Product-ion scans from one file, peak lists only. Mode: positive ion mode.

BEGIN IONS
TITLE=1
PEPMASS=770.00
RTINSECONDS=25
98.9818 217
119.0797 202
120.0490 274
133.0285 999
159.0178 238
175.0239 295
204.0854 197
210.0627 290
218.1249 191
219.1385 181
233.0643 202
248.0235 600
261.0651 243
289.0656 305
290.1346 233
307.0768 217
322.1023 191
334.1140 248
342.1195 197
363.0238 399
369.0927 317
386.1189 305
393.1422 212
419.1009 228
442.1408 223
446.0929 228
460.9809 181
469.1171 254
485.0987 181
562.0665 259
575.1297 236
608.0680 197
631.9979 316
637.1251 181
708.7545 254
717.0791 238
END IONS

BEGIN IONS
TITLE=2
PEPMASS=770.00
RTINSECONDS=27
87.0360 151
110.9911 188
133.0204 350
133.0301 231
175.0248 215
183.1235 219
193.0346 394
210.0621 999
226.0546 188
238.0797 151
248.0210 322
249.0136 192
342.1086 168
345.9958 321
351.0857 161
363.0160 313
372.1240 272
383.2301 161
386.1388 175
402.1327 198
457.1034 235
464.9659 155
514.1487 192
533.2549 145
572.0681 165
593.0138 145
595.0110 175
662.1691 235
667.3140 145
699.8333 151
708.0092 188
708.5583 178
735.1694 151
736.0502 175
742.5611 192
765.0396 148
END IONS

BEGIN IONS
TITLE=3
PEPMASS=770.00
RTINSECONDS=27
97.0338 231
130.0501 299
133.0287 399
138.9985 175
147.0154 187
157.0106 227
168.0668 175
175.0240 223
193.0692 271
210.0624 259
248.0233 999
252.9804 275
263.1338 175
264.0860 223
276.1092 179
277.1052 219
301.0550 175
307.0681 207
342.1108 291
345.9838 259
363.0136 315
372.1224 259
460.1435 179
478.0091 523
504.1508 227
560.1266 191
572.0895 307
574.1171 183
593.0164 339
595.0021 359
626.4873 191
639.6956 263
696.1463 247
698.1828 299
712.1808 542
764.5446 251
END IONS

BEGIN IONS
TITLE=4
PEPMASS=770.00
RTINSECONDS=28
133.0281 949
134.0499 428
138.9998 218
161.0600 176
175.0256 814
210.0618 701
211.0631 364
248.0137 264
248.0279 762
273.0811 210
289.0523 214
302.0888 206
337.0684 264
342.1044 193
345.9853 189
353.0760 210
363.0184 999
429.0792 189
478.0127 798
480.0115 331
514.0718 201
564.1248 185
575.9805 201
578.9903 210
593.0040 222
597.0048 189
600.2114 374
616.1314 206
645.1630 210
660.5578 197
712.9725 193
723.0378 315
729.2236 315
745.2695 193
749.5280 222
END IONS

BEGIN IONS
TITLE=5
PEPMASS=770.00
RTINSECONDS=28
90.0543 168
133.0306 354
139.0085 162
165.0808 168
175.0124 203
210.0629 729
227.1240 156
230.9926 132
246.0491 121
248.0209 999
287.0721 147
288.0919 123
309.0829 253
342.0956 182
343.1056 162
345.9886 497
358.2371 126
363.0129 341
365.0136 144
369.0979 118
373.1167 135
386.0934 167
386.1381 232
457.1001 170
466.0771 118
487.1081 162
493.2648 165
507.2227 115
537.1970 118
592.9883 223
650.0404 126
670.0741 112
712.3156 112
712.9346 123
END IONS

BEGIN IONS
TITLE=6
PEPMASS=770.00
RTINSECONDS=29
109.0222 131
133.0242 678
175.0276 210
191.1038 140
210.0629 339
248.0265 999
260.0514 182
280.0475 167
289.0475 125
307.0644 210
337.0862 146
345.9990 131
346.9846 164
355.3525 222
363.0195 349
369.1057 147
374.1270 174
378.0784 225
386.1319 383
472.3263 170
477.9984 355
504.2007 137
519.1975 140
536.5106 173
592.9932 270
593.0175 263
636.0627 125
665.4600 131
666.2229 131
694.2148 134
707.9957 134
743.2211 197
END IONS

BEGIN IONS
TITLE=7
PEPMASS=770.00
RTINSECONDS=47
85.0266 93
145.0267 220
147.0449 226
163.0331 87
166.0785 178
170.1277 133
177.0536 999
204.0554 99
231.0667 267
262.0748 109
280.0927 115
291.0742 175
291.0874 516
300.0744 113
309.0989 381
315.1625 83
317.0682 479
317.1483 113
318.0743 83
326.1291 107
339.1053 384
351.0878 87
479.1076 109
480.1394 89
495.2405 99
507.0875 89
509.2131 91
510.1942 109
521.1409 95
559.1925 91
591.2367 87
615.6769 111
624.1434 123
625.2501 87
756.0915 99
766.2355 85
END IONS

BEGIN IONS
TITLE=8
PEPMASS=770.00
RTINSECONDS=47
97.0283 117
120.0835 350
125.0968 138
145.0507 101
147.0463 365
149.1322 151
153.0624 147
163.0403 192
177.0575 999
203.0910 149
204.0836 108
230.1458 99
231.0708 99
250.0973 106
261.0826 156
279.0904 361
291.0874 796
292.0889 327
309.0983 311
310.1030 144
313.2775 106
317.0608 743
317.0784 180
318.0748 273
319.1394 133
321.0925 219
339.0902 121
339.1071 370
341.0975 138
347.1606 113
356.1152 162
363.0844 147
412.2715 99
448.2057 117
476.2990 106
514.1439 104
END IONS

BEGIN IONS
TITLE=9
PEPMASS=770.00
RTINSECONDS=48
120.0819 168
135.0815 89
145.0135 95
145.0286 114
147.0386 122
166.0863 307
176.0704 132
177.0561 999
189.0538 82
196.0656 91
197.1296 74
212.1181 99
231.0617 205
244.0761 72
277.1241 74
279.0866 137
287.0592 113
291.0897 829
309.0951 648
317.0631 271
317.0736 613
318.0494 74
327.1424 83
337.0738 139
339.1147 314
340.1180 100
363.1882 82
372.0989 91
411.1215 81
419.2162 94
471.1483 141
646.1920 74
703.2816 87
716.8055 94
743.9561 82
765.2266 74
END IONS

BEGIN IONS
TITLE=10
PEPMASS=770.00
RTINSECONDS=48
107.0503 102
120.0822 149
141.0679 88
145.0338 126
146.0249 100
177.0559 999
243.0915 130
273.0754 123
279.0895 210
291.0854 810
309.1024 314
313.1000 95
317.0650 804
327.2001 137
330.0688 88
333.0946 93
339.1082 482
340.1090 161
343.2188 98
433.1245 98
438.2437 123
468.0082 130
471.1524 93
479.1190 91
483.1148 165
490.1704 93
501.1672 133
505.1962 91
539.1387 109
566.1447 86
607.0991 128
608.1173 105
621.1959 91
666.1920 91
671.3576 137
718.2725 119
END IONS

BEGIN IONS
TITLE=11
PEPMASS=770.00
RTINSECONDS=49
120.0838 100
121.0820 136
129.1019 159
145.0281 141
177.0553 999
178.0561 354
204.0691 100
231.0717 118
241.0885 172
251.0742 113
261.1213 103
282.1050 123
291.0884 292
292.0914 337
309.0987 978
310.1081 185
317.0638 518
317.1147 105
318.0687 123
319.0700 134
321.0945 257
339.1094 317
340.1201 203
364.1860 98
367.2038 164
383.1948 110
466.2469 98
471.1525 98
481.1165 131
507.2050 118
509.2018 149
515.1653 146
535.1621 118
585.1410 100
587.1169 110
729.2501 100
END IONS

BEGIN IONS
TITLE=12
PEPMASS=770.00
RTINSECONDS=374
108.0559 207
139.0498 326
169.0766 180
292.8788 176
346.1335 220
383.1990 198
399.1646 220
413.3458 242
415.1359 251
419.2202 305
445.2341 326
460.2283 489
462.1977 216
462.2484 220
475.2169 291
477.2271 615
478.2398 295
497.2274 282
499.2843 269
503.2388 290
504.2256 180
505.2579 255
509.3644 209
513.2505 189
531.2371 524
533.2476 251
549.2325 176
550.2612 224
562.4006 180
593.2830 299
594.2838 224
594.3069 211
609.2704 999
610.2406 308
610.2839 378
642.4598 202
END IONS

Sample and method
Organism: Sceletium
Material: leaf
Method: UPLC BEH C18, Synapt G2 qToF, ESI positive, MSE
Extract: methanol
Title: Sceletium Molecular Networking - All Data
Accession: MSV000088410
